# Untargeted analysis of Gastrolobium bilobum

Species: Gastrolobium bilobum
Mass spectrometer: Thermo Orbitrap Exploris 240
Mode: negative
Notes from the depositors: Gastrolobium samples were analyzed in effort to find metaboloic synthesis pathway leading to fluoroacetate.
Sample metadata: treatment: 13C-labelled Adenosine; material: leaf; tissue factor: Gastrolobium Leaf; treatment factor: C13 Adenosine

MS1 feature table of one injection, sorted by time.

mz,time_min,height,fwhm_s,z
598.8531,1.91,5.0e4,1,-
536.8841,1.91,1.0e5,1,-
194.9886,1.91,8.0e4,10,-
604.8719,1.91,7.4e4,2,-
442.8941,1.91,5.6e4,2,-
286.9575,1.91,4.9e4,1,-
656.8849,1.92,2.7e5,2,-
188.8877,1.92,7.6e4,3,-
346.1255,1.92,7.5e4,1,-
289.9569,1.92,6.4e4,1,-
50.3251,1.92,4.8e4,3,-
724.8723,1.92,1.6e5,2,-
234.8323,1.92,1.0e5,4,-
622.8911,1.92,9.3e4,1,-
758.8657,1.92,8.1e4,2,-
386.9398,1.92,6.4e4,2,-
690.8783,1.92,1.5e5,1,-
454.9272,1.92,6.0e4,2,-
250.9648,1.92,5.3e4,3,-
588.8975,1.92,4.2e5,3,-
792.8600,1.92,5.6e4,2,-
231.1350,1.93,5.2e4,2,-
385.9389,1.93,1.0e5,3,-
59.0138,1.93,7.2e4,3,-
309.1125,1.93,7.2e4,1,-
119.0350,1.93,2.8e5,4,-
131.0350,1.93,1.6e5,2,-
453.9261,1.93,9.9e4,3,-
507.1357,1.93,8.2e4,1,-
163.0612,1.94,5.4e5,2,-
227.0773,1.94,3.9e5,2,-
371.1194,1.94,1.6e5,1,-
196.0228,1.94,9.6e4,1,-
255.0723,1.94,8.2e4,2,-
172.0615,1.94,6.2e4,1,-
706.4183,1.94,5.8e4,2,-
175.0248,1.94,2.3e5,2,-
275.0384,1.94,1.5e5,1,-
187.1088,1.94,1.3e5,1,-
146.0459,1.94,1.0e5,2,-
280.1401,1.94,1.0e5,2,-
231.0479,1.94,7.8e4,2,-
173.0455,1.94,7.8e4,2,-
436.9487,1.94,6.0e4,2,-
589.9011,1.94,5.8e4,3,-
209.0666,1.94,3.9e5,4,1
161.0455,1.94,2.0e5,2,-
128.0353,1.94,1.9e5,1,-
343.1247,1.94,1.6e5,2,-
195.0332,1.94,1.2e5,2,-
97.0118,1.94,1.0e5,2,-
323.1349,1.94,8.2e4,2,-
143.0350,1.94,7.8e4,2,-
329.0879,1.94,7.8e4,2,-
232.9866,1.94,5.8e4,2,-
91.0120,1.94,4.6e4,3,-
101.0244,1.94,1.7e5,2,-
325.1142,1.94,8.1e4,2,-
297.1192,1.94,6.3e4,1,-
504.9366,1.94,5.7e4,2,-
145.0506,1.94,4.9e4,1,-
293.0491,1.95,1.0e5,3,-
66.0098,1.95,9.2e4,1,-
299.0983,1.95,6.8e4,2,-
300.9743,1.95,6.1e4,2,-
144.0666,1.95,5.7e4,3,-
368.9615,1.95,5.7e4,2,-
323.0597,1.95,5.1e4,2,-
166.9937,1.95,6.3e4,11,-
229.0483,1.95,1.2e5,2,-
307.0647,1.95,1.1e5,2,-
217.1195,1.95,1.0e5,1,-
215.0327,1.95,5.3e4,1,-
129.9364,1.95,1.5e5,3,-
173.9262,1.96,3.2e5,2,-
182.9778,1.96,8.0e4,11,-
374.9068,1.96,5.0e4,1,-
396.8918,1.96,4.7e4,1,-
144.9235,1.96,3.7e5,1,-
100.9336,1.96,3.2e5,2,-
329.1092,1.96,7.7e4,1,-
306.9192,1.96,7.2e4,3,-
328.9038,1.96,4.9e4,1,-
411.1124,1.97,5.3e4,1,-
142.8966,1.97,5.1e4,2,-
138.8602,1.97,8.4e4,5,-
116.9286,1.97,1.2e5,3,-
68.0016,1.97,1.0e5,1,-
530.8660,1.97,6.7e4,1,-
80.0016,1.97,4.9e4,4,-
394.8908,1.97,3.5e5,4,1
224.8035,1.97,7.4e4,2,-
183.0000,1.98,6.4e4,1,-
264.9345,1.98,6.7e4,6,-
337.0778,1.98,1.4e5,1,-
455.1018,1.98,1.2e5,1,-
341.1090,1.98,7.5e4,1,-
377.0857,1.98,7.2e4,1,-
404.1044,1.98,6.6e4,1,-
129.9758,1.98,3.2e5,7,-
68.9958,1.98,1.3e5,1,-
102.9568,1.98,6.9e4,4,-
163.0612,1.99,5.1e5,1,1
93.0079,1.99,5.0e5,5,-
105.0193,1.99,4.6e5,1,-
229.9372,1.99,2.9e5,1,-
211.0824,1.99,1.5e5,1,-
195.0332,1.99,1.1e5,1,-
261.9255,1.99,1.1e5,1,-
207.0511,1.99,8.5e4,2,-
99.0088,1.99,8.2e4,1,-
233.9707,1.99,6.0e4,1,-
258.9254,1.99,5.8e4,1,-
259.9248,1.99,5.5e4,1,-
157.0118,1.99,5.5e4,2,-
119.0350,1.99,5.1e4,1,-
374.9066,1.99,4.8e4,2,-
357.1039,1.99,4.7e4,1,-
187.9418,1.99,5.8e5,1,-
191.0561,1.99,4.1e5,1,1
217.0330,1.99,2.7e5,1,-
274.9739,1.99,2.6e5,1,-
217.1194,1.99,1.9e5,1,-
233.9295,1.99,1.6e5,1,-
218.9636,1.99,1.1e5,1,-
189.9970,1.99,1.1e5,2,-
130.0509,1.99,9.5e4,1,-
142.9817,1.99,8.1e4,2,-
247.0434,1.99,7.9e4,2,-
189.0405,1.99,7.4e4,2,-
255.9270,1.99,7.3e4,1,-
198.0384,1.99,7.1e4,1,-
188.9419,1.99,7.0e4,1,-
227.0592,1.99,6.7e4,3,-
237.0254,1.99,5.6e4,1,-
343.9690,1.99,5.1e4,1,-
261.0592,1.99,5.0e4,2,-
260.9264,1.99,4.6e4,1,-
144.0302,1.99,2.5e5,1,-
212.0176,1.99,1.3e5,1,-
172.9579,1.99,9.2e4,2,-
313.0791,1.99,8.5e4,1,-
280.0051,1.99,7.1e4,0,-
190.8425,1.99,6.3e4,3,-
68.9959,1.99,1.2e5,1,-
347.9926,1.99,5.6e4,1,-
146.9386,2.00,1.6e5,10,-
157.8720,2.00,8.6e4,3,-
307.0669,2.00,1.5e5,1,-
238.9317,2.00,5.8e4,4,-
258.9159,2.00,1.7e5,9,-
462.8784,2.00,1.2e5,2,-
180.8997,2.00,6.6e4,6,-
326.9034,2.01,2.7e5,4,-
384.8623,2.01,4.7e4,4,-
136.8631,2.01,4.6e5,9,-
155.8742,2.01,1.4e5,7,-
210.0078,2.01,6.3e4,1,-
530.8656,2.01,6.2e4,1,-
100.9050,2.01,4.9e4,3,-
184.9929,2.01,6.6e4,6,-
226.8012,2.02,5.8e4,3,-
230.9984,2.02,5.5e4,9,-
503.8815,2.02,4.6e4,4,-
329.1090,2.02,5.4e5,1,1
397.0965,2.02,2.1e5,1,-
243.0180,2.02,2.1e5,1,-
311.0054,2.02,1.7e5,1,-
247.9601,2.02,4.8e4,3,-
283.1035,2.02,1.5e5,1,-
174.0772,2.02,9.0e4,1,-
101.0244,2.02,7.5e4,1,-
227.0571,2.02,7.1e4,4,-
241.0817,2.02,5.6e4,2,-
131.0350,2.02,5.0e4,1,-
302.0729,2.02,3.8e5,1,-
353.0702,2.02,3.7e5,1,1
275.0540,2.02,3.0e5,1,1
285.0828,2.02,1.8e5,1,-
346.0990,2.02,1.6e5,1,-
389.1301,2.02,8.1e4,1,-
319.0803,2.02,7.6e4,1,-
403.0669,2.02,7.0e4,1,-
345.1040,2.02,5.4e4,1,-
89.0244,2.02,5.7e5,1,-
358.1356,2.02,4.2e5,1,1
402.1617,2.02,1.2e5,1,-
226.9963,2.02,7.6e4,1,-
421.9377,2.02,5.6e4,1,-
373.1352,2.03,5.4e5,1,1
327.1297,2.03,2.6e5,1,1
322.0132,2.03,1.9e5,1,-
441.1228,2.03,1.4e5,1,-
390.1251,2.03,1.3e5,1,-
302.0470,2.03,9.6e4,1,-
217.9758,2.03,8.2e4,1,-
215.9494,2.03,7.1e4,1,-
259.0911,2.03,4.4e5,1,-
254.0258,2.03,3.9e5,1,-
163.0612,2.03,2.3e5,3,-
390.0010,2.03,1.4e5,1,-
68.0016,2.03,1.4e5,1,-
258.9790,2.03,1.4e5,1,-
446.1881,2.03,1.3e5,1,-
363.1063,2.03,8.4e4,1,-
89.0244,2.03,5.9e5,2,-
457.9881,2.03,8.1e4,1,-
304.0341,2.03,7.2e4,1,-
290.0857,2.03,5.9e4,1,-
263.9811,2.03,4.7e4,1,-
332.0839,2.03,6.6e4,1,-
264.0336,2.03,4.8e4,4,-
269.0878,2.04,2.7e5,1,-
353.9510,2.04,5.5e4,1,-
190.9284,2.04,4.6e5,9,-
368.9078,2.04,7.0e4,4,-
217.0830,2.04,4.3e5,1,1
239.0657,2.04,1.9e5,1,-
307.0523,2.04,9.6e4,1,-
375.0396,2.04,7.1e4,1,-
197.9632,2.05,2.1e5,3,-
234.0232,2.05,1.2e5,4,-
200.0540,2.05,6.0e4,1,-
344.0403,2.05,2.0e5,1,1
68.9959,2.05,1.1e5,1,-
306.9193,2.05,5.1e4,2,-
66.0098,2.05,9.3e4,1,-
294.0443,2.05,5.1e4,4,-
435.8940,2.06,1.3e5,4,-
400.9093,2.06,5.1e4,2,-
146.9660,2.06,4.3e5,5,-
203.1038,2.06,6.1e4,1,-
68.9959,2.06,1.1e5,2,-
277.0374,2.06,7.0e4,1,-
247.9601,2.07,5.5e4,3,-
367.9065,2.07,3.3e5,8,-
228.0490,2.07,5.7e4,2,-
93.0078,2.07,4.3e5,1,-
160.0615,2.07,1.8e5,1,-
250.0309,2.07,6.8e4,1,-
341.1090,2.08,3.1e5,1,1
349.8670,2.08,7.2e4,1,-
505.0986,2.08,7.1e4,1,-
551.1831,2.08,5.2e4,1,-
100.9050,2.08,5.1e4,5,-
377.0857,2.08,4.2e5,1,1
533.1724,2.08,3.1e5,1,1
390.1245,2.08,2.2e5,1,1
491.1622,2.08,1.2e5,1,1
523.0894,2.08,9.6e4,1,-
431.1409,2.08,7.8e4,1,-
458.1113,2.08,7.1e4,1,-
407.1143,2.08,6.8e4,1,-
507.1567,2.08,6.3e4,1,-
521.1727,2.08,6.2e4,1,-
210.8841,2.08,5.1e4,1,-
144.8944,2.08,4.8e4,1,-
417.8547,2.08,5.6e4,2,-
418.1203,2.08,3.0e5,1,1
469.1174,2.08,2.5e5,1,-
547.1881,2.08,1.4e5,1,-
355.1248,2.08,1.3e5,1,-
391.1016,2.08,1.3e5,1,-
174.9561,2.08,7.0e4,5,-
225.0616,2.09,3.6e5,1,-
215.0328,2.09,8.0e4,1,-
242.0518,2.09,6.7e4,1,-
293.0490,2.09,5.7e4,2,-
182.9776,2.09,7.0e4,1,-
182.0436,2.09,5.8e4,1,-
250.0310,2.09,9.0e4,1,-
259.0435,2.09,4.7e5,4,1
327.0311,2.09,1.0e5,1,-
250.0181,2.09,5.2e4,4,-
376.1098,2.10,2.9e5,1,1
359.1197,2.10,5.1e5,1,1
427.1072,2.10,2.5e5,1,-
505.1776,2.10,1.7e5,1,-
189.0881,2.10,1.4e5,1,-
349.0907,2.10,1.4e5,1,-
68.9959,2.10,8.7e4,2,-
196.1091,2.10,6.5e4,1,-
290.9922,2.10,5.6e4,1,-
281.0878,2.10,6.3e5,1,1
459.1831,2.10,1.5e5,1,1
349.0753,2.10,1.1e5,1,-
349.0242,2.10,1.1e5,1,-
273.9787,2.10,7.5e4,2,-
313.1133,2.11,6.1e5,1,1
230.0394,2.11,3.7e5,1,1
281.0367,2.11,3.2e5,1,1
381.1004,2.11,2.5e5,1,-
359.1072,2.11,1.5e5,1,-
203.1037,2.11,1.2e5,1,-
182.9996,2.11,7.1e4,3,-
291.1310,2.11,2.6e5,1,-
127.0513,2.11,2.4e5,1,-
207.0511,2.11,1.1e5,2,-
391.0561,2.11,1.0e5,1,-
325.1253,2.11,8.6e4,1,-
273.0203,2.11,7.6e4,1,-
329.0581,2.11,7.4e4,1,-
239.0651,2.11,7.2e4,2,-
203.0205,2.11,6.9e4,1,-
128.0353,2.11,6.7e4,1,-
150.0489,2.11,6.5e4,2,-
93.0078,2.11,5.0e5,2,-
89.0244,2.11,5.0e5,21,-
285.9899,2.11,2.9e5,1,-
319.0269,2.11,5.9e4,1,-
96.0203,2.11,5.2e4,3,-
343.0984,2.11,1.2e5,1,-
272.0865,2.12,1.9e5,1,-
299.0974,2.12,1.5e5,1,-
189.0130,2.12,1.3e5,1,-
182.9780,2.12,8.7e4,1,-
318.0806,2.12,7.4e4,1,-
135.0299,2.12,2.4e5,2,-
290.9690,2.12,2.4e5,1,-
172.0228,2.12,2.3e5,1,-
288.0312,2.12,1.5e5,1,-
231.0599,2.12,1.4e5,1,-
216.0238,2.12,1.3e5,1,-
277.1153,2.12,1.0e5,1,-
242.9690,2.12,8.7e4,1,-
418.1206,2.12,6.5e4,1,-
258.0706,2.12,2.0e5,1,-
311.0223,2.12,1.6e5,1,-
341.1085,2.12,1.0e5,2,-
333.0416,2.12,8.4e4,4,-
240.0102,2.12,7.9e4,1,-
408.8808,2.12,6.5e4,1,-
254.0518,2.12,3.5e5,1,-
331.9840,2.12,2.1e5,1,-
401.1300,2.12,1.9e5,1,-
236.0776,2.12,1.5e5,1,-
203.9367,2.12,1.4e5,2,-
357.1040,2.12,1.4e5,1,-
267.9529,2.12,1.3e5,1,-
397.0699,2.12,1.2e5,1,-
175.9418,2.12,1.1e5,4,-
189.9403,2.12,9.7e4,3,-
371.1194,2.12,9.4e4,1,-
248.9217,2.12,8.2e4,1,-
57.9833,2.12,5.7e4,2,-
421.0988,2.13,4.5e5,1,-
243.0346,2.13,4.1e5,1,-
188.9416,2.13,3.7e5,3,1
301.9485,2.13,3.3e5,1,-
305.0490,2.13,2.6e5,1,-
249.9423,2.13,1.8e5,2,-
143.9520,2.13,1.4e5,2,-
355.0460,2.13,8.8e4,1,-
141.9365,2.13,7.7e4,2,-
367.0743,2.13,5.2e5,1,-
245.9843,2.13,3.2e5,1,-
289.0403,2.13,2.8e5,1,-
438.1115,2.13,2.4e5,1,-
274.9726,2.13,2.1e5,1,-
341.0950,2.13,1.8e5,1,-
571.1201,2.13,1.2e5,1,-
385.0852,2.13,1.2e5,1,-
227.0602,2.13,9.2e4,2,-
527.1192,2.13,8.5e4,1,-
238.0429,2.13,4.1e5,1,-
527.1564,2.13,3.6e5,1,-
549.1384,2.13,3.5e5,1,-
185.9473,2.13,2.2e5,2,-
355.1109,2.13,1.8e5,1,-
339.0370,2.13,1.4e5,1,-
227.0540,2.13,1.3e5,1,-
173.0091,2.13,1.2e5,3,-
142.9445,2.13,9.2e4,2,-
186.9341,2.13,1.5e5,2,-
291.0695,2.13,9.7e4,1,-
325.1001,2.13,6.7e4,1,-
111.0088,2.14,1.3e5,2,-
157.9313,2.14,1.3e5,2,-
186.9816,2.14,1.0e5,2,-
363.0523,2.14,6.6e4,4,-
307.1009,2.14,5.4e5,1,-
176.0445,2.14,2.9e5,1,-
115.0150,2.14,2.3e5,1,-
158.0207,2.14,2.2e5,1,-
393.0627,2.14,7.8e4,1,-
103.0037,2.14,7.2e4,1,-
129.0193,2.14,3.7e5,2,-
100.9336,2.14,1.8e5,1,-
365.0658,2.14,1.4e5,1,-
72.0092,2.14,1.4e5,1,-
195.0332,2.14,1.2e5,3,-
168.9711,2.14,1.2e5,1,-
230.9409,2.14,9.0e4,5,-
170.0572,2.14,1.6e5,1,-
160.0252,2.14,7.1e4,2,-
297.0316,2.14,4.4e5,1,-
114.0196,2.14,2.2e5,1,-
230.9713,2.14,1.3e5,2,-
193.0353,2.14,1.3e5,1,-
118.0510,2.14,1.1e5,4,-
